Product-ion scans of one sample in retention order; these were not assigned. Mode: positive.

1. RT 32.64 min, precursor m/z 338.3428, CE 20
质荷比,相对强度
90.0559,64
338.3438,100

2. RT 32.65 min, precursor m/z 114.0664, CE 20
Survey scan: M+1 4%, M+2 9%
质荷比,相对强度
70.0652,100
114.0663,91

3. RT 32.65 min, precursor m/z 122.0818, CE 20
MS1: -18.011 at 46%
质荷比,相对强度
122.0970,100

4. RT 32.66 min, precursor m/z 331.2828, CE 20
质荷比,相对强度
91.0546,100
149.0237,47

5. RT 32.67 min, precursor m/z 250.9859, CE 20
质荷比,相对强度
196.9649,52
223.9768,94
241.9880,100
250.9886,49

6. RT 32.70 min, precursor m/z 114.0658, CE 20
质荷比,相对强度
70.0660,100
114.0668,74

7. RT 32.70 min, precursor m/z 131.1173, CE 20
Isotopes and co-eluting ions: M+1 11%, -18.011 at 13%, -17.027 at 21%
质荷比,相对强度
86.0967,100

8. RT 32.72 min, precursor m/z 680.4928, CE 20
质荷比,相对强度
607.3942,24
608.4061,9
663.4558,100
664.4622,45
665.4601,11

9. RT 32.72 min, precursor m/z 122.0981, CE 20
质荷比,相对强度
80.0497,42
122.0972,100

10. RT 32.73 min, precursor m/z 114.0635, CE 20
质荷比,相对强度
70.0654,51
114.0674,100

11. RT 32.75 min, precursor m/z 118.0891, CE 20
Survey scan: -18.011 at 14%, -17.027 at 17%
质荷比,相对强度
72.0816,100

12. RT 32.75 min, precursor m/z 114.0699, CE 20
质荷比,相对强度
70.0659,100
114.0677,86

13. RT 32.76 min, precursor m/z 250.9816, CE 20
质荷比,相对强度
196.9661,60
223.9764,79
241.9884,100

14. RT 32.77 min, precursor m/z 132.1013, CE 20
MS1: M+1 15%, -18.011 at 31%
质荷比,相对强度
86.0975,100

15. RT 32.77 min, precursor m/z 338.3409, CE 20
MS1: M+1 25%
质荷比,相对强度
90.0556,84
338.3424,100

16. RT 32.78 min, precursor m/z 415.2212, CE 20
质荷比,相对强度
119.0857,100
135.0805,31

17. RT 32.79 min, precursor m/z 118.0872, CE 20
质荷比,相对强度
72.0815,100

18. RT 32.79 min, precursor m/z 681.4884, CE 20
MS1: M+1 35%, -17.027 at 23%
质荷比,相对强度
607.3912,28
608.3959,11
663.4559,100
664.4566,55

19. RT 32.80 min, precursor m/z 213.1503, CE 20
质荷比,相对强度
212.0961,100

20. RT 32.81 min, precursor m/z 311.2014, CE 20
质荷比,相对强度
91.0544,100
95.0867,36
149.0239,29
311.1980,42

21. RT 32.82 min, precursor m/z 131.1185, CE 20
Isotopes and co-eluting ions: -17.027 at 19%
质荷比,相对强度
86.0969,100
131.1180,26

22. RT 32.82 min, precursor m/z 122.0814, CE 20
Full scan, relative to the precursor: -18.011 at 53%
质荷比,相对强度
122.0971,100

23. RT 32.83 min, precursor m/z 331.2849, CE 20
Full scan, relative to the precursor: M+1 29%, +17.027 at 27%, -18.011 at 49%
质荷比,相对强度
91.0546,100
149.0237,35

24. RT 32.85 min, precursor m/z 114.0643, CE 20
质荷比,相对强度
70.0665,93
114.0671,100

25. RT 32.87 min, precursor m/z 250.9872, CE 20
质荷比,相对强度
196.9662,60
223.9771,82
241.9881,100
250.9869,43

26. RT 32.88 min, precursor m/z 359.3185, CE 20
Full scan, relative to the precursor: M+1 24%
质荷比,相对强度
163.0750,100

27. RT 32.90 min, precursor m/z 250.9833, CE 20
质荷比,相对强度
196.9667,47
223.9778,80
241.9876,100

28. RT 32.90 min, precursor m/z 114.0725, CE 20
质荷比,相对强度
70.0658,100

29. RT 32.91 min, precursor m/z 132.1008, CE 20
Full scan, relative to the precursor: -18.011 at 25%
质荷比,相对强度
86.0967,100

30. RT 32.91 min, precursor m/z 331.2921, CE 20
质荷比,相对强度
91.0546,100
149.0248,28

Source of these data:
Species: Homo sapiens
Acquired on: Bruker Impact II QqTOF
Preparation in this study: Serum extracted with methanol and methyl tert-butyl ether, polar phase reconstituted in acetonitrile/water; HILIC (SeQuant ZIC-pHILIC) LC-MS/MS on Bruker Impact II QqTOF, data-dependent acquisition, positive mode.
Study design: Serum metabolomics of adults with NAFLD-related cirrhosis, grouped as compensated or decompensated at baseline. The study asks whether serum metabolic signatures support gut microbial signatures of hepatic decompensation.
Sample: material: serum; method: HILIC; SeQuant ZIC-pHILIC Column; Bruker Impact II QqTOF; clinical group: compensated NAFLD-related cirrhosis; chromatography: HILIC; SeQuant ZIC-pHILIC Column
Title: Cirrhosis-related metabolomics study
Accession: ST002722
